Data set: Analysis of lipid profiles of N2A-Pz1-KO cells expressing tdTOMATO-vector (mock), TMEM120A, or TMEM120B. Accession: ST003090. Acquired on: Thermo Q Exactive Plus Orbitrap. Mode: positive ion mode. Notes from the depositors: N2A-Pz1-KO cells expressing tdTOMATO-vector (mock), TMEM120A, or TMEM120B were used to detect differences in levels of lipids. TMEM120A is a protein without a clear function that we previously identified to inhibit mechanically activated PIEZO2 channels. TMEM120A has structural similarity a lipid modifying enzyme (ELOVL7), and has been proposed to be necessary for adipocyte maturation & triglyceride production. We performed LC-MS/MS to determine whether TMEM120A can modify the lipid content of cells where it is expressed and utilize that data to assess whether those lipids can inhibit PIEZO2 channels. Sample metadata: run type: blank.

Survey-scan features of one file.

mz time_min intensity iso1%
821.7412 16.22 5.0e4 -
476.3214 16.22 1.6e4 -
433.3298 16.23 1.6e4 -
400.3496 16.23 1.3e4 -
787.6776 16.25 1.7e4 -
822.7470 16.25 1.4e4 -
526.4310 16.25 4.1e4 -
619.9782 16.25 3.0e4 -
537.9598 16.25 2.2e4 -
784.7294 16.25 1.8e4 -
825.6934 16.25 1.5e4 -
358.2405 16.25 1.4e4 -
335.1190 16.25 1.3e4 -
604.6018 16.26 3.0e4 -
645.6899 16.26 1.7e4 -
662.7164 16.26 1.5e4 -
536.0349 16.26 1.4e4 -
388.2687 16.26 1.4e4 -
364.3414 16.28 1.5e4 -
549.5598 16.29 2.1e4 -
610.9679 16.29 1.6e4 -
810.7509 16.29 1.3e4 -
567.9144 16.30 3.9e4 -
461.1718 16.30 1.4e4 -
315.2525 16.30 1.3e4 -
847.7567 16.31 2.7e4 -
473.4308 16.32 2.0e4 -
813.6933 16.32 1.8e4 -
605.6055 16.32 1.5e4 -
310.2302 16.32 1.3e4 -
571.5417 16.32 1.5e4 -
566.5865 16.33 4.4e4 -
456.3906 16.33 2.0e4 -
809.7413 16.34 5.5e4 -
433.3351 16.35 4.1e4 -
370.2947 16.35 1.6e4 -
545.4604 16.35 1.5e4 -
312.3619 16.35 1.3e4 -
846.7534 16.36 4.2e4 -
398.3734 16.36 1.4e4 -
567.5899 16.37 1.6e4 -
567.9135 16.38 4.2e4 -
593.6060 16.38 1.9e4 -
420.4041 16.38 1.7e4 -
446.3108 16.38 1.3e4 -
678.7477 16.39 2.9e4 -
802.6964 16.39 2.0e4 -
664.7324 16.39 1.9e4 -
866.8162 16.39 1.6e4 -
512.4668 16.39 1.3e4 -
872.7692 16.40 2.3e4 63
494.5653 16.40 1.6e4 -
316.2841 16.40 1.4e4 -
592.6021 16.41 4.6e4 -
898.7860 16.41 2.3e4 -
534.9618 16.41 1.6e4 -
835.7569 16.42 3.9e4 -
801.6932 16.42 3.1e4 -
860.7693 16.42 2.4e4 -
961.7098 16.42 1.9e4 -
679.7512 16.42 1.6e4 -
450.3570 16.42 1.3e4 -
372.1655 16.43 1.3e4 -
321.2393 16.43 1.3e4 -
417.2459 16.44 1.6e4 -
508.0036 16.44 1.6e4 -
366.8198 16.44 1.4e4 -
508.4267 16.44 1.3e4 -
348.2739 16.45 1.4e4 -
960.7064 16.45 2.8e4 -
827.7090 16.45 2.1e4 -
532.3476 16.45 1.3e4 -
696.6858 16.47 2.0e4 -
359.2060 16.47 1.8e4 -
392.2272 16.47 1.6e4 -
392.2637 16.48 1.5e4 -
899.7892 16.48 1.3e4 -
567.9148 16.49 3.5e4 -
517.4295 16.49 1.6e4 -
861.7724 16.49 1.4e4 -
926.8004 16.50 1.8e4 -
436.2536 16.50 1.5e4 -
316.2478 16.50 1.4e4 -
400.3781 16.51 1.5e4 -
442.3369 16.51 1.3e4 -
335.1646 16.51 4.2e4 -
554.5864 16.51 1.4e4 -
349.1800 16.52 4.0e4 -
567.9087 16.52 1.8e4 -
880.8320 16.52 1.8e4 -
522.4424 16.52 1.4e4 -
348.2739 16.53 1.3e4 -
533.9203 16.54 1.3e4 -
476.3214 16.54 1.3e4 -
580.6022 16.55 4.5e4 46
607.6211 16.55 3.1e4 -
812.7602 16.55 2.6e4 -
442.1241 16.55 2.5e4 -
482.3376 16.55 1.3e4 -
357.3553 16.55 1.3e4 -
568.3473 16.56 2.9e4 -
508.4270 16.56 1.3e4 -
446.3471 16.57 1.5e4 -
360.3619 16.57 1.4e4 -
435.0403 16.57 1.3e4 -
815.7089 16.57 2.3e4 65
585.5573 16.57 1.7e4 -
853.7246 16.57 1.5e4 -
875.7880 16.58 3.3e4 -
563.5755 16.58 2.2e4 -
611.5730 16.58 1.9e4 -
452.3212 16.58 1.7e4 -
331.3394 16.58 1.5e4 -
400.3496 16.59 1.3e4 -
710.7011 16.60 1.4e4 -
439.4253 16.60 1.3e4 -
333.3339 16.61 1.5e4 -
394.2378 16.61 1.3e4 -
901.8038 16.62 2.8e4 -
841.7244 16.62 1.8e4 -
589.5914 16.63 1.5e4 -
449.0196 16.64 1.5e4 -
338.2896 16.64 1.3e4 -
344.3154 16.64 1.9e4 -
337.3288 16.64 1.5e4 -
405.2992 16.64 1.5e4 -
874.7847 16.65 4.5e4 -
435.3142 16.65 1.9e4 -
364.3414 16.65 1.4e4 -
900.8003 16.66 4.3e4 -
735.8135 16.66 2.5e4 -
464.4304 16.66 2.0e4 -
358.3099 16.66 1.3e4 -
518.3320 16.66 1.3e4 -
594.6176 16.67 2.9e4 -
486.4511 16.68 1.5e4 -
491.3403 16.70 1.4e4 -
862.7846 16.70 3.9e4 60
567.9136 16.70 3.5e4 -
962.7221 16.70 2.2e4 59
894.8474 16.70 1.6e4 -
436.2845 16.70 1.4e4 -
441.2826 16.71 1.9e4 -
615.9233 16.71 1.6e4 -
595.6209 16.71 1.5e4 -
632.6330 16.71 1.4e4 -
734.8103 16.72 4.8e4 -
310.2301 16.72 1.3e4 -
473.3766 16.74 2.3e4 -
545.4601 16.74 1.4e4 -
440.2789 16.75 5.1e4 -
720.7947 16.75 2.7e4 53
311.3132 16.75 1.4e4 -
829.7244 16.76 3.8e4 -
620.6330 16.77 2.3e4 -
908.8632 16.77 1.5e4 -
394.2376 16.77 1.3e4 -
433.3298 16.78 1.8e4 -
512.4668 16.78 1.3e4 -
830.7276 16.79 2.1e4 -
567.9143 16.81 3.5e4 -
363.2300 16.82 1.4e4 -
706.7793 16.83 1.6e4 -
724.7169 16.83 1.3e4 -
855.7400 16.83 1.6e4 -
417.3763 16.83 1.4e4 -
460.1336 16.84 1.8e4 -
618.5812 16.84 1.7e4 -
553.8935 16.85 1.5e4 -
833.2400 16.85 1.4e4 -
358.3099 16.85 1.3e4 -
684.3953 16.86 2.0e4 -
503.4135 16.86 1.8e4 -
878.8073 16.86 1.5e4 -
1055.8992 16.87 3.4e4 -
881.7558 16.87 1.7e4 -
430.3887 16.89 1.6e4 -
635.9891 16.89 1.5e4 -
450.8724 16.89 1.3e4 -
843.7402 16.89 1.3e4 -
1056.9026 16.90 2.6e4 -
490.2641 16.90 1.5e4 -
302.3049 16.90 1.4e4 -
877.8039 16.91 4.6e4 -
426.2632 16.92 2.0e4 -
346.3310 16.92 1.6e4 -
502.1922 16.92 1.3e4 -
608.6333 16.94 3.2e4 -
907.7715 16.94 2.0e4 56
591.6069 16.94 1.5e4 -
609.6367 16.95 2.2e4 -
435.0403 16.95 1.5e4 -
567.9142 16.96 3.8e4 -
309.2029 16.96 1.3e4 -
634.6489 16.96 2.4e4 51
468.3218 16.97 1.7e4 -
569.9043 16.97 1.4e4 -
486.4512 16.98 1.3e4 -
864.8007 16.99 2.8e4 67
400.3779 16.99 1.3e4 -
441.3715 17.02 3.7e4 -
302.1957 17.02 1.5e4 -
446.3108 17.02 1.3e4 -
348.2739 17.02 1.3e4 -
567.9140 17.02 3.1e4 -
396.3314 17.04 2.5e4 -
338.2896 17.05 1.3e4 -
622.6487 17.06 1.7e4 -
536.0348 17.06 1.4e4 -
603.9631 17.06 1.3e4 -
890.8161 17.07 1.4e4 -
645.5571 17.08 1.8e4 -
777.8605 17.08 2.2e4 -
324.2376 17.09 1.4e4 -
532.3837 17.10 1.3e4 -
763.8450 17.11 1.8e4 -
321.3147 17.11 1.4e4 -
644.4935 17.11 1.3e4 -
569.9045 17.11 1.3e4 -
383.3300 17.12 1.3e4 -
331.3394 17.13 1.5e4 -
567.9145 17.14 3.7e4 -
321.2393 17.15 1.5e4 -
626.0477 17.15 1.4e4 -
518.3318 17.15 1.3e4 -
762.8415 17.15 2.2e4 -
666.6173 17.15 1.3e4 -
878.8161 17.16 3.4e4 -
880.8315 17.16 1.4e4 -
776.8573 17.17 3.4e4 -
321.1490 17.17 1.8e4 -
457.1591 17.17 1.3e4 -
554.3317 17.18 2.7e4 -
857.7557 17.19 2.2e4 -
311.3132 17.19 1.3e4 -
433.3298 17.20 1.7e4 -
448.2324 17.20 1.3e4 -
879.8193 17.21 2.3e4 -
413.2164 17.21 1.3e4 -
337.3288 17.21 1.4e4 -
567.9141 17.22 3.4e4 -
309.2027 17.24 1.4e4 -
337.8771 17.26 1.4e4 -
311.2939 17.26 1.3e4 -
593.9057 17.27 4.8e4 -
567.9116 17.27 3.0e4 -
904.8317 17.28 4.4e4 59
748.8259 17.28 1.6e4 -
317.3238 17.30 1.8e4 -
358.3099 17.30 1.4e4 -
392.9931 17.31 1.6e4 -
310.2301 17.31 1.5e4 -
350.3260 17.32 1.6e4 -
394.2434 17.32 1.3e4 -
866.8160 17.33 2.8e4 68
502.1921 17.34 1.4e4 -
354.2480 17.34 1.4e4 -
594.9072 17.34 1.3e4 -
480.3954 17.34 1.3e4 -
465.2954 17.35 1.5e4 -
445.4076 17.35 1.4e4 -
304.2994 17.36 3.9e4 -
500.4667 17.38 1.4e4 -
567.9136 17.39 3.0e4 -
321.3147 17.40 1.4e4 -
407.0088 17.42 2.6e4 -
482.3375 17.42 1.3e4 -
1055.8989 17.44 4.0e4 82
451.9082 17.46 1.3e4 -
759.2212 17.47 1.5e4 -
508.0036 17.49 1.4e4 -
360.3618 17.50 1.5e4 -
804.8884 17.53 1.7e4 63
567.9143 17.53 3.6e4 -
421.3214 17.54 1.6e4 -
420.8576 17.55 2.0e4 -
452.3212 17.55 1.5e4 -
818.9043 17.56 3.1e4 63
309.2028 17.56 1.3e4 -
668.6330 17.57 2.6e4 53
906.8476 17.57 2.2e4 68
673.5884 17.57 1.5e4 -
302.3048 17.57 1.3e4 -
885.7869 17.58 1.5e4 -
442.3368 17.58 1.4e4 -
316.2841 17.59 1.3e4 -
312.3619 17.60 1.3e4 -
369.3834 17.60 1.5e4 -
565.5658 17.60 1.3e4 -
531.4449 17.61 2.3e4 -
364.3415 17.61 1.5e4 -
567.9137 17.63 3.6e4 -
432.2222 17.63 1.3e4 -
321.1837 17.67 1.3e4 -
372.2561 17.67 1.3e4 -
363.1958 17.68 3.2e4 -
372.1655 17.68 1.6e4 -
337.9666 17.69 1.4e4 -
358.2583 17.69 1.3e4 -
358.1499 17.71 1.6e4 -
390.3209 17.72 1.3e4 -
567.9146 17.79 3.2e4 -
442.3368 17.79 1.5e4 -
894.8476 17.80 1.7e4 -
833.2401 17.80 1.6e4 -
422.2691 17.81 1.4e4 -
312.3619 17.82 1.3e4 -
373.2191 17.82 1.3e4 -
311.3132 17.84 1.4e4 -
569.9045 17.88 1.4e4 -
567.9134 17.91 3.3e4 -
417.3762 17.91 1.5e4 -
752.5640 17.92 1.4e4 -
562.9931 17.93 1.6e4 -
502.1922 17.96 1.7e4 -
490.2641 17.98 1.4e4 -
861.9544 17.99 1.4e4 -
909.8664 18.00 3.0e4 -
494.4110 18.01 1.4e4 -
335.1992 18.02 1.6e4 -
567.9134 18.03 2.9e4 -
908.8629 18.04 4.6e4 -
860.9510 18.04 2.2e4 -
437.3449 18.04 1.4e4 -
310.8582 18.05 2.7e4 -
411.4303 18.05 1.3e4 -
334.2017 18.07 1.4e4 -
567.9142 18.08 3.4e4 -
400.3780 18.08 1.3e4 -
392.9931 18.11 1.8e4 -
453.7944 18.13 1.4e4 -
470.1555 18.14 1.7e4 -
405.2993 18.14 1.5e4 -
344.2275 18.16 2.4e4 -
846.9353 18.16 1.4e4 -
922.8787 18.19 1.8e4 -
752.5642 18.22 1.5e4 -
408.2536 18.23 1.4e4 -
512.4669 18.23 1.3e4 -
658.5094 18.24 1.6e4 -
567.9138 18.25 3.4e4 -
302.3049 18.29 1.4e4 -
405.2993 18.30 1.4e4 -
396.1034 18.32 2.4e4 -
360.3618 18.32 1.4e4 -
589.5297 18.32 1.4e4 -
567.9145 18.33 3.6e4 -
483.4080 18.34 1.5e4 -
312.3619 18.35 1.4e4 -
906.2580 18.36 1.4e4 -
308.8611 18.37 3.9e4 -
567.9145 18.37 2.8e4 -
408.2535 18.39 1.3e4 -
628.4987 18.43 1.7e4 -
446.3471 18.44 1.3e4 -
936.8944 18.45 1.9e4 67
445.4076 18.45 1.3e4 -
642.6024 18.46 1.4e4 -
536.0349 18.47 1.5e4 -
340.2688 18.47 1.3e4 -
362.8990 18.50 2.2e4 -
394.2434 18.52 1.4e4 -
393.8387 18.54 2.4e4 -
902.9979 18.54 1.5e4 73
368.8168 18.55 1.8e4 -
359.2060 18.56 1.3e4 -
412.2477 18.57 1.3e4 -
302.1957 18.58 1.4e4 -
567.9144 18.59 3.3e4 -
569.9044 18.61 1.8e4 -
603.9631 18.62 1.4e4 -
644.4935 18.62 1.3e4 -
332.2119 18.63 1.6e4 -
349.2148 18.63 1.4e4 -
514.3370 18.65 1.3e4 -
567.9136 18.66 3.4e4 -
436.2847 18.66 2.1e4 -
478.8163 18.68 1.4e4 -
399.3077 18.70 1.3e4 -
339.2062 18.72 1.3e4 -
435.0403 18.73 1.6e4 -
335.1992 18.74 1.5e4 -
567.9091 18.75 1.8e4 -
500.4667 18.75 1.4e4 -
950.9098 18.76 1.3e4 -
312.2530 18.79 1.5e4 -
465.2954 18.79 1.3e4 -
430.3886 18.80 1.4e4 -
392.2272 18.80 1.3e4 -
433.3299 18.81 1.5e4 -
565.5659 18.81 1.3e4 -
567.9134 18.81 3.1e4 -
301.1769 18.82 2.3e4 -
335.8801 18.84 3.8e4 -
363.2301 18.86 1.3e4 -
538.8811 18.87 2.8e4 -
314.2685 18.88 1.3e4 -
465.2954 18.92 1.6e4 -
436.2396 18.96 1.8e4 -
303.1409 18.96 1.5e4 -
